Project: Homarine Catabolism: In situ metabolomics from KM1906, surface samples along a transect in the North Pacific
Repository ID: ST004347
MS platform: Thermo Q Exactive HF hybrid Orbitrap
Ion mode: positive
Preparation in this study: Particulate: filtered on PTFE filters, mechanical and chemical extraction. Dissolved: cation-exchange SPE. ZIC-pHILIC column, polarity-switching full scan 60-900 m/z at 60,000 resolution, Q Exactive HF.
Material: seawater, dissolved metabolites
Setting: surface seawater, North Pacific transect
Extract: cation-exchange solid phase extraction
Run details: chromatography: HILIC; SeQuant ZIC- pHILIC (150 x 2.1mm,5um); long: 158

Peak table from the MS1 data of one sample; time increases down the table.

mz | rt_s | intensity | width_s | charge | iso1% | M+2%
84.081 | 557 | 1.7e4 | 32 | - | - | -
196.865 | 558 | 3.6e4 | 28 | - | - | -
212.165 | 558 | 1.6e4 | 22 | - | - | -
138.907 | 559 | 5.6e4 | 28 | - | - | -
256.821 | 559 | 3.0e4 | 26 | - | - | -
217.118 | 559 | 2.2e4 | 33 | - | - | -
356.280 | 560 | 1.5e4 | 22 | - | - | -
349.994 | 560 | 5.6e4 | 31 | - | - | -
121.975 | 560 | 3.9e4 | 25 | - | - | -
202.180 | 560 | 2.4e4 | 45 | - | - | -
208.170 | 560 | 1.9e4 | 30 | - | - | -
126.091 | 560 | 1.5e4 | 10 | - | - | -
130.134 | 560 | 1.5e4 | 16 | - | - | -
353.936 | 561 | 2.6e4 | 48 | - | - | -
574.853 | 561 | 2.1e4 | 26 | - | - | -
312.872 | 561 | 1.7e4 | 5 | - | - | -
224.113 | 561 | 1.6e4 | 13 | - | - | -
138.091 | 561 | 1.5e4 | 13 | - | - | -
198.862 | 562 | 3.7e4 | 27 | - | - | -
254.824 | 562 | 2.5e4 | 24 | - | - | -
369.135 | 562 | 2.0e4 | 20 | - | - | -
416.216 | 562 | 2.0e4 | 8 | - | - | -
105.070 | 562 | 1.5e4 | 15 | - | - | -
141.029 | 563 | 3.6e4 | 13 | - | - | -
122.060 | 563 | 1.8e4 | 17 | - | - | -
139.075 | 563 | 1.6e4 | 13 | - | - | -
202.108 | 563 | 1.6e4 | 26 | - | - | -
77.039 | 564 | 2.9e4 | 119 | - | - | -
288.155 | 564 | 2.1e4 | 12 | - | - | -
475.893 | 564 | 1.8e4 | 15 | - | - | -
189.015 | 564 | 1.7e4 | 8 | - | - | -
111.044 | 564 | 1.7e4 | 12 | - | - | -
133.061 | 564 | 1.5e4 | 16 | - | - | -
140.959 | 565 | 7.6e4 | 24 | - | - | -
244.118 | 565 | 5.2e4 | 51 | - | - | -
276.895 | 565 | 3.7e4 | 13 | - | - | -
230.916 | 565 | 2.7e4 | 95 | - | - | -
115.050 | 565 | 2.6e4 | 22 | - | - | -
285.200 | 565 | 2.3e4 | 30 | - | - | -
476.857 | 565 | 2.1e4 | 14 | - | - | -
109.065 | 565 | 2.0e4 | 35 | - | - | -
96.033 | 565 | 2.0e4 | 39 | - | - | -
155.118 | 565 | 1.6e4 | 7 | - | - | -
680.481 | 565 | 1.5e4 | 39 | - | - | -
336.862 | 566 | 2.5e4 | 10 | - | - | -
125.082 | 566 | 2.2e4 | 85 | - | - | -
251.985 | 566 | 1.7e4 | 46 | - | - | -
164.971 | 566 | 1.6e4 | 16 | - | - | -
227.212 | 566 | 1.5e4 | 16 | - | - | -
206.140 | 567 | 3.7e4 | 113 | - | - | -
332.186 | 567 | 1.7e4 | 19 | - | - | -
108.045 | 567 | 1.6e4 | 17 | - | - | -
73.077 | 568 | 6.2e4 | 257 | - | - | -
202.144 | 568 | 1.8e4 | 30 | - | - | -
414.839 | 569 | 2.1e4 | 8 | - | - | -
357.099 | 569 | 1.9e4 | 21 | - | - | -
211.071 | 569 | 1.7e4 | 13 | - | - | -
222.112 | 569 | 1.7e4 | 18 | - | - | -
261.144 | 570 | 2.1e4 | 11 | - | - | -
185.165 | 570 | 1.5e4 | 12 | - | - | -
143.082 | 571 | 4.7e4 | 22 | - | - | -
120.066 | 571 | 1.5e4 | 11 | - | - | -
384.358 | 572 | 1.9e4 | 49 | - | - | -
170.154 | 572 | 1.7e4 | 12 | - | - | -
398.913 | 572 | 1.7e4 | 10 | - | - | -
206.103 | 572 | 1.5e4 | 9 | - | - | -
122.060 | 573 | 1.8e4 | 7 | - | - | -
216.123 | 573 | 1.6e4 | 8 | - | - | -
353.906 | 574 | 1.6e4 | 10 | - | - | -
180.102 | 574 | 1.5e4 | 23 | - | - | -
182.048 | 575 | 2.4e4 | 23 | - | - | -
135.085 | 575 | 2.4e4 | 16 | - | - | -
216.067 | 575 | 2.3e4 | 73 | - | - | -
166.086 | 575 | 2.1e4 | 16 | - | - | -
156.040 | 575 | 2.0e4 | 11 | - | - | -
201.087 | 575 | 1.9e4 | 24 | - | - | -
185.154 | 575 | 1.9e4 | 35 | - | - | -
574.853 | 575 | 1.8e4 | 7 | - | - | -
284.295 | 575 | 1.7e4 | 24 | - | - | -
166.975 | 575 | 1.7e4 | 18 | - | - | -
198.149 | 575 | 1.6e4 | 18 | - | - | -
117.103 | 576 | 1.9e4 | 35 | - | - | -
147.080 | 576 | 1.7e4 | 89 | - | - | -
139.075 | 576 | 1.6e4 | 17 | - | - | -
154.059 | 576 | 1.6e4 | 15 | - | - | -
194.997 | 576 | 1.5e4 | 17 | - | - | -
158.081 | 577 | 2.2e4 | 98 | - | - | -
106.053 | 577 | 1.8e4 | 39 | - | - | -
60.058 | 578 | 5.0e4 | 57 | - | - | -
186.953 | 578 | 3.7e4 | 175 | - | - | -
160.097 | 578 | 3.6e4 | 27 | - | - | -
141.983 | 578 | 2.0e4 | 70 | - | - | -
360.324 | 578 | 1.7e4 | 29 | - | - | -
105.070 | 578 | 1.6e4 | 16 | - | - | -
275.104 | 578 | 1.5e4 | 6 | - | - | -
173.092 | 578 | 1.5e4 | 17 | - | - | -
183.102 | 579 | 1.7e4 | 20 | - | - | -
206.017 | 580 | 1.9e4 | 9 | - | - | -
184.035 | 581 | 6.5e4 | 15 | - | - | -
214.984 | 581 | 3.1e4 | 71 | - | - | -
188.128 | 581 | 2.1e4 | 36 | - | - | -
225.087 | 581 | 2.1e4 | 9 | - | - | -
186.149 | 581 | 1.9e4 | 10 | - | - | -
175.108 | 581 | 1.9e4 | 17 | - | - | -
151.062 | 582 | 7.5e4 | 18 | - | - | -
166.053 | 582 | 3.8e4 | 14 | - | - | -
162.053 | 582 | 2.6e4 | 17 | - | - | -
247.049 | 582 | 2.3e4 | 9 | - | - | -
117.139 | 582 | 1.6e4 | 36 | - | - | -
250.051 | 583 | 6.4e4 | 86 | - | - | -
253.028 | 583 | 2.2e4 | 13 | - | - | -
102.067 | 583 | 2.1e4 | 10 | - | - | -
192.138 | 583 | 1.6e4 | 9 | - | - | -
130.065 | 583 | 1.5e4 | 8 | - | - | -
256.059 | 585 | 2.5e4 | 32 | - | - | -
102.055 | 585 | 2.3e4 | 27 | - | - | -
128.057 | 585 | 1.5e4 | 19 | - | - | -
137.082 | 585 | 1.5e4 | 17 | - | - | -
87.064 | 586 | 1.7e4 | 33 | - | - | -
159.065 | 586 | 1.6e4 | 18 | - | - | -
187.144 | 587 | 4.7e4 | 16 | - | - | -
445.165 | 587 | 2.2e4 | 44 | - | - | -
123.117 | 587 | 2.2e4 | 36 | - | - | -
188.092 | 587 | 2.2e4 | 13 | - | - | -
188.027 | 587 | 2.1e4 | 33 | - | - | -
151.097 | 587 | 2.0e4 | 96 | - | - | -
358.877 | 587 | 1.7e4 | 24 | - | - | -
164.092 | 587 | 1.7e4 | 6 | - | - | -
127.112 | 587 | 1.5e4 | 15 | - | - | -
63.027 | 588 | 4.1e4 | 14 | - | - | -
105.068 | 588 | 1.9e4 | 66 | - | - | -
460.855 | 588 | 1.8e4 | 20 | - | - | -
66.035 | 588 | 1.7e4 | 38 | - | - | -
235.081 | 589 | 5.6e4 | 76 | - | - | -
479.865 | 589 | 2.2e4 | 38 | - | - | -
115.076 | 589 | 2.2e4 | 106 | - | - | -
246.099 | 589 | 2.1e4 | 7 | - | - | -
390.964 | 589 | 1.9e4 | 48 | - | - | -
357.098 | 589 | 1.6e4 | 32 | - | - | -
284.295 | 589 | 1.5e4 | 11 | - | - | -
208.934 | 589 | 4.6e4 | 47 | - | - | -
477.869 | 589 | 2.0e4 | 22 | - | - | -
230.175 | 589 | 2.0e4 | 36 | - | - | -
366.373 | 589 | 1.6e4 | 16 | - | - | -
178.107 | 590 | 6.1e4 | 20 | - | - | -
273.145 | 590 | 2.2e4 | 11 | - | - | -
222.950 | 590 | 2.1e4 | 64 | - | - | -
92.071 | 590 | 1.9e4 | 36 | - | - | -
288.290 | 590 | 1.8e4 | 62 | - | - | -
356.279 | 590 | 1.6e4 | 11 | - | - | -
291.068 | 590 | 1.6e4 | 6 | - | - | -
212.033 | 591 | 3.1e4 | 63 | - | - | -
164.971 | 591 | 2.0e4 | 13 | - | - | -
234.134 | 591 | 2.0e4 | 52 | - | - | -
139.075 | 591 | 1.9e4 | 17 | - | - | -
131.082 | 591 | 1.6e4 | 12 | - | - | -
248.164 | 591 | 1.6e4 | 48 | - | - | -
130.134 | 591 | 1.5e4 | 7 | - | - | -
281.113 | 591 | 1.5e4 | 10 | - | - | -
114.055 | 591 | 1.5e4 | 6 | - | - | -
126.053 | 592 | 3.1e4 | 42 | - | - | -
160.133 | 592 | 2.4e4 | 25 | - | - | -
228.123 | 592 | 2.1e4 | 27 | - | - | -
211.097 | 592 | 2.0e4 | 59 | - | - | -
289.248 | 592 | 1.9e4 | 13 | - | - | -
314.147 | 592 | 1.9e4 | 20 | - | - | -
96.033 | 592 | 1.8e4 | 19 | - | - | -
185.117 | 593 | 1.5e4 | 10 | - | - | -
398.913 | 594 | 1.9e4 | 17 | - | - | -
143.045 | 596 | 7.2e4 | 15 | - | - | -
100.040 | 596 | 2.8e4 | 19 | - | - | -
224.113 | 596 | 2.1e4 | 21 | - | - | -
196.060 | 596 | 2.1e4 | 14 | - | - | -
261.144 | 596 | 2.1e4 | 34 | - | - | -
271.129 | 596 | 1.9e4 | 19 | - | - | -
211.108 | 596 | 1.9e4 | 7 | - | - | -
212.165 | 596 | 1.7e4 | 9 | - | - | -
476.891 | 596 | 1.7e4 | 10 | - | - | -
229.118 | 596 | 1.5e4 | 17 | - | - | -
147.076 | 597 | 2.0e4 | 22 | - | - | -
274.932 | 597 | 1.7e4 | 5 | - | - | -
91.051 | 598 | 3.7e4 | 38 | - | - | -
154.050 | 598 | 3.0e4 | 15 | - | - | -
360.180 | 598 | 2.5e4 | 49 | - | - | -
200.968 | 598 | 2.0e4 | 44 | - | - | -
108.045 | 598 | 2.0e4 | 22 | - | - | -
315.920 | 598 | 2.0e4 | 12 | - | - | -
226.035 | 598 | 1.9e4 | 34 | - | - | -
186.197 | 598 | 1.8e4 | 67 | - | - | -
217.118 | 598 | 1.6e4 | 10 | - | - | -
161.092 | 598 | 1.6e4 | 10 | - | - | -
436.342 | 598 | 1.6e4 | 7 | - | - | -
97.040 | 599 | 7.7e4 | 20 | - | - | -
96.056 | 599 | 6.5e4 | 9 | - | - | -
69.045 | 599 | 5.4e4 | 6 | - | - | -
85.051 | 599 | 5.2e4 | 13 | - | - | -
120.056 | 599 | 4.2e4 | 13 | - | - | -
113.046 | 599 | 3.9e4 | 10 | - | - | -
107.061 | 599 | 3.5e4 | 5 | - | - | -
123.055 | 599 | 3.0e4 | 15 | - | - | -
73.040 | 599 | 2.3e4 | 23 | - | - | -
122.060 | 599 | 2.1e4 | 50 | - | - | -
188.103 | 599 | 1.8e4 | 17 | - | - | -
140.143 | 599 | 1.8e4 | 131 | - | - | -
193.134 | 599 | 1.7e4 | 47 | - | - | -
299.067 | 599 | 1.5e4 | 6 | - | - | -
96.045 | 600 | 7.0e4 | 19 | - | - | -
239.026 | 600 | 4.7e4 | 15 | - | - | -
97.051 | 600 | 2.3e4 | 21 | - | - | -
253.005 | 600 | 2.3e4 | 16 | - | - | -
360.150 | 600 | 2.0e4 | 28 | - | - | -
422.869 | 600 | 1.7e4 | 11 | - | - | -
174.998 | 600 | 1.7e4 | 12 | - | - | -
141.955 | 600 | 1.6e4 | 20 | - | - | -
117.139 | 600 | 1.5e4 | 17 | - | - | -
136.076 | 600 | 1.5e4 | 15 | - | - | -
430.024 | 601 | 2.2e4 | 26 | - | - | -
291.965 | 601 | 1.7e4 | 14 | - | - | -
105.069 | 601 | 1.7e4 | 50 | - | - | -
272.143 | 601 | 1.6e4 | 9 | - | - | -
266.101 | 602 | 2.6e4 | 58 | - | - | -
218.139 | 602 | 2.7e4 | 19 | - | - | -
227.273 | 602 | 1.9e4 | 21 | - | - | -
113.060 | 602 | 1.8e4 | 61 | - | - | -
84.081 | 602 | 1.7e4 | 15 | - | - | -
369.135 | 603 | 2.2e4 | 12 | - | - | -
157.029 | 603 | 2.0e4 | 7 | - | - | -
142.086 | 603 | 1.8e4 | 44 | - | - | -
136.062 | 604 | 2.1e4 | 46 | - | - | -
140.107 | 604 | 1.9e4 | 43 | - | - | -
124.040 | 605 | 1.7e4 | 47 | - | - | -
202.144 | 605 | 1.6e4 | 13 | - | - | -
294.877 | 605 | 1.5e4 | 8 | - | - | -
179.064 | 606 | 1.7e4 | 45 | - | - | -
164.981 | 606 | 1.5e4 | 7 | - | - | -
60.058 | 607 | 4.9e4 | 34 | - | - | -
156.991 | 607 | 3.3e4 | 49 | - | - | -
257.036 | 607 | 2.2e4 | 14 | - | - | -
130.123 | 607 | 1.7e4 | 43 | - | - | -
384.359 | 607 | 1.6e4 | 7 | - | - | -
174.113 | 608 | 2.2e4 | 100 | - | - | -
128.107 | 608 | 2.1e4 | 38 | - | - | -
160.982 | 608 | 1.5e4 | 15 | - | - | -
417.847 | 608 | 1.5e4 | 13 | - | - | -
236.073 | 609 | 6.9e4 | 320 | - | - | -
261.121 | 609 | 5.8e4 | 166 | - | - | -
316.188 | 609 | 3.9e4 | 176 | - | - | -
156.052 | 610 | 4.0e4 | 14 | - | - | -
205.068 | 610 | 3.5e4 | 17 | - | - | -
199.046 | 610 | 2.2e4 | 16 | - | - | -
148.039 | 610 | 1.7e4 | 9 | - | - | -
180.102 | 610 | 1.6e4 | 14 | - | - | -
221.028 | 610 | 1.5e4 | 6 | - | - | -
162.076 | 611 | 4.9e4 | 16 | - | - | -
243.109 | 611 | 2.4e4 | 17 | - | - | -
291.069 | 611 | 1.6e4 | 23 | - | - | -
106.052 | 611 | 1.6e4 | 27 | - | - | -
251.223 | 612 | 1.6e4 | 10 | - | - | -
98.060 | 613 | 2.3e4 | 135 | - | - | -
130.065 | 613 | 1.6e4 | 34 | - | - | -
203.956 | 613 | 1.5e4 | 37 | - | - | -
200.092 | 614 | 1.6e4 | 17 | - | - | -
121.101 | 614 | 1.5e4 | 24 | - | - | -
141.955 | 615 | 6.2e4 | 16 | - | - | -
245.113 | 615 | 1.6e4 | 20 | - | - | -
366.373 | 615 | 1.6e4 | 11 | - | - | -
126.092 | 615 | 1.5e4 | 12 | - | - | -
160.181 | 616 | 1.7e4 | 25 | - | - | -
398.913 | 616 | 1.7e4 | 31 | - | - | -
147.077 | 616 | 1.6e4 | 11 | - | - | -
149.063 | 616 | 1.6e4 | 20 | - | - | -
163.936 | 616 | 1.5e4 | 19 | - | - | -
367.072 | 616 | 1.8e4 | 16 | - | - | -
257.153 | 616 | 1.6e4 | 29 | - | - | -
96.033 | 616 | 1.5e4 | 16 | - | - | -
109.065 | 617 | 1.5e4 | 14 | - | - | -
93.070 | 617 | 1.5e4 | 14 | - | - | -
152.128 | 618 | 1.5e4 | 12 | - | - | -
203.103 | 621 | 3.0e4 | 35 | - | - | -
417.847 | 621 | 1.5e4 | 16 | - | - | -
116.002 | 621 | 1.5e4 | 25 | - | - | -
120.066 | 622 | 6.1e4 | 19 | - | - | -
134.081 | 622 | 4.6e4 | 20 | - | - | -
188.128 | 622 | 2.4e4 | 83 | - | - | -
117.066 | 622 | 2.3e4 | 78 | - | - | -
223.038 | 622 | 2.0e4 | 18 | - | - | -
476.891 | 622 | 1.9e4 | 12 | - | - | -
202.180 | 622 | 1.9e4 | 156 | - | - | -
72.045 | 622 | 1.8e4 | 6 | - | - | -
130.134 | 622 | 1.7e4 | 35 | - | - | -
357.099 | 622 | 1.7e4 | 45 | - | - | -
188.027 | 622 | 1.5e4 | 17 | - | - | -
164.092 | 623 | 4.0e4 | 17 | - | - | -
174.994 | 623 | 2.7e4 | 21 | - | - | -
227.270 | 623 | 2.0e4 | 37 | - | - | -
111.081 | 623 | 1.7e4 | 24 | - | - | -
173.128 | 623 | 1.7e4 | 21 | - | - | -
314.147 | 623 | 1.6e4 | 19 | - | - | -
179.064 | 623 | 1.5e4 | 9 | - | - | -
422.870 | 623 | 1.5e4 | 29 | - | - | -
267.002 | 624 | 3.4e4 | 17 | - | - | -
77.039 | 624 | 3.0e4 | 49 | - | - | -
136.076 | 624 | 1.9e4 | 31 | - | - | -
574.853 | 624 | 1.6e4 | 19 | - | - | -
89.060 | 624 | 1.6e4 | 25 | - | - | -
301.884 | 624 | 1.6e4 | 13 | - | - | -
240.065 | 624 | 1.5e4 | 8 | - | - | -
315.920 | 625 | 2.2e4 | 38 | - | - | -
176.092 | 626 | 6.3e4 | 36 | - | - | -
245.020 | 626 | 2.4e4 | 16 | - | - | -
111.044 | 627 | 1.6e4 | 48 | - | - | -
294.877 | 627 | 1.6e4 | 25 | - | - | -
229.118 | 627 | 1.5e4 | 10 | - | - | -
210.076 | 628 | 1.7e4 | 17 | - | - | -
113.060 | 630 | 1.9e4 | 18 | - | - | -
211.071 | 630 | 2.2e4 | 18 | - | - | -
176.128 | 630 | 2.1e4 | 18 | - | - | -
392.960 | 630 | 2.0e4 | 55 | - | - | -
170.154 | 630 | 1.8e4 | 47 | - | - | -
381.298 | 630 | 1.7e4 | 27 | - | - | -
155.043 | 630 | 1.7e4 | 17 | - | - | -
480.863 | 630 | 1.5e4 | 8 | - | - | -
282.031 | 631 | 1.6e4 | 12 | - | - | -
104.107 | 632 | 5.5e4 | 42 | - | - | -
157.028 | 632 | 2.2e4 | 39 | - | - | -
574.853 | 632 | 2.1e4 | 50 | - | - | -
304.899 | 632 | 1.8e4 | 22 | - | - | -
381.880 | 632 | 1.6e4 | 6 | - | - | -
250.128 | 632 | 1.5e4 | 12 | - | - | -
185.117 | 633 | 1.7e4 | 19 | - | - | -
139.050 | 633 | 1.6e4 | 53 | - | - | -
137.082 | 633 | 1.6e4 | 21 | - | - | -
252.046 | 633 | 1.6e4 | 7 | - | - | -
180.102 | 633 | 1.5e4 | 14 | - | - | -
230.077 | 634 | 2.5e4 | 34 | - | - | -
385.099 | 634 | 2.0e4 | 20 | - | - | -
145.097 | 634 | 1.5e4 | 10 | - | - | -
279.975 | 635 | 2.1e4 | 18 | - | - | -
300.977 | 635 | 1.8e4 | 41 | - | - | -
343.154 | 635 | 1.6e4 | 27 | - | - | -
212.165 | 635 | 1.5e4 | 11 | - | - | -
159.076 | 636 | 2.2e4 | 36 | - | - | -
284.295 | 636 | 2.0e4 | 24 | - | - | -
369.958 | 636 | 1.8e4 | 11 | - | - | -
470.938 | 636 | 1.5e4 | 7 | - | - | -
257.153 | 636 | 1.5e4 | 12 | - | - | -
122.027 | 636 | 1.5e4 | 7 | - | - | -
215.038 | 637 | 3.1e4 | 18 | - | - | -
529.928 | 637 | 2.6e4 | 18 | - | - | -
325.033 | 637 | 1.9e4 | 13 | - | - | -
202.108 | 637 | 1.8e4 | 28 | - | - | -
224.092 | 637 | 1.7e4 | 15 | - | - | -
313.176 | 637 | 1.6e4 | 12 | - | - | -
216.067 | 637 | 1.5e4 | 17 | - | - | -
189.087 | 638 | 3.4e4 | 19 | - | - | -
106.075 | 638 | 1.6e4 | 20 | - | - | -
171.074 | 639 | 4.0e4 | 15 | - | - | -
154.025 | 639 | 2.2e4 | 14 | - | - | -
189.985 | 639 | 1.9e4 | 10 | - | - | -
313.996 | 640 | 4.3e4 | 192 | - | - | -
176.007 | 640 | 1.7e4 | 14 | - | - | -
352.909 | 641 | 4.4e4 | 114 | - | - | -
174.087 | 641 | 3.6e4 | 23 | - | - | -
129.041 | 641 | 3.1e4 | 18 | - | - | -
314.147 | 641 | 1.9e4 | 7 | - | - | -
447.979 | 641 | 1.7e4 | 11 | - | - | -
378.905 | 641 | 1.6e4 | 9 | - | - | -
193.134 | 641 | 1.6e4 | 8 | - | - | -
73.065 | 641 | 1.5e4 | 47 | - | - | -
220.925 | 642 | 1.5e4 | 24 | - | - | -
214.003 | 643 | 5.4e4 | 17 | - | - | -
140.037 | 643 | 2.0e4 | 125 | - | - | -
73.085 | 643 | 1.8e4 | 21 | - | - | -
85.051 | 644 | 5.4e4 | 12 | - | - | -
120.056 | 644 | 4.9e4 | 6 | - | - | -
69.045 | 644 | 4.0e4 | 11 | - | - | -
137.057 | 644 | 3.7e4 | 8 | - | - | -
123.055 | 644 | 3.1e4 | 17 | - | - | -
113.046 | 644 | 2.8e4 | 18 | - | - | -
107.061 | 644 | 2.7e4 | 10 | - | - | -
73.040 | 644 | 2.2e4 | 38 | - | - | -
144.081 | 644 | 2.0e4 | 37 | - | - | -
136.062 | 644 | 2.0e4 | 24 | - | - | -
84.081 | 644 | 1.8e4 | 16 | - | - | -
97.040 | 645 | 6.7e4 | 18 | - | - | -
110.072 | 645 | 6.0e4 | 52 | - | - | -
96.056 | 645 | 5.6e4 | 16 | - | - | -
252.144 | 645 | 4.8e4 | 21 | - | - | -
396.395 | 645 | 2.3e4 | 113 | - | - | -
261.143 | 645 | 1.9e4 | 28 | - | - | -
204.123 | 645 | 1.9e4 | 19 | - | - | -
202.144 | 645 | 1.8e4 | 55 | - | - | -
398.913 | 645 | 1.7e4 | 4 | - | - | -
135.067 | 645 | 1.7e4 | 9 | - | - | -
149.117 | 645 | 1.6e4 | 7 | - | - | -
84.056 | 645 | 3.5e4 | 26 | - | - | -
197.056 | 645 | 2.5e4 | 16 | - | - | -
536.166 | 645 | 2.2e4 | 149 | - | - | -
425.267 | 645 | 1.6e4 | 6 | - | - | -
155.118 | 645 | 1.5e4 | 13 | - | - | -
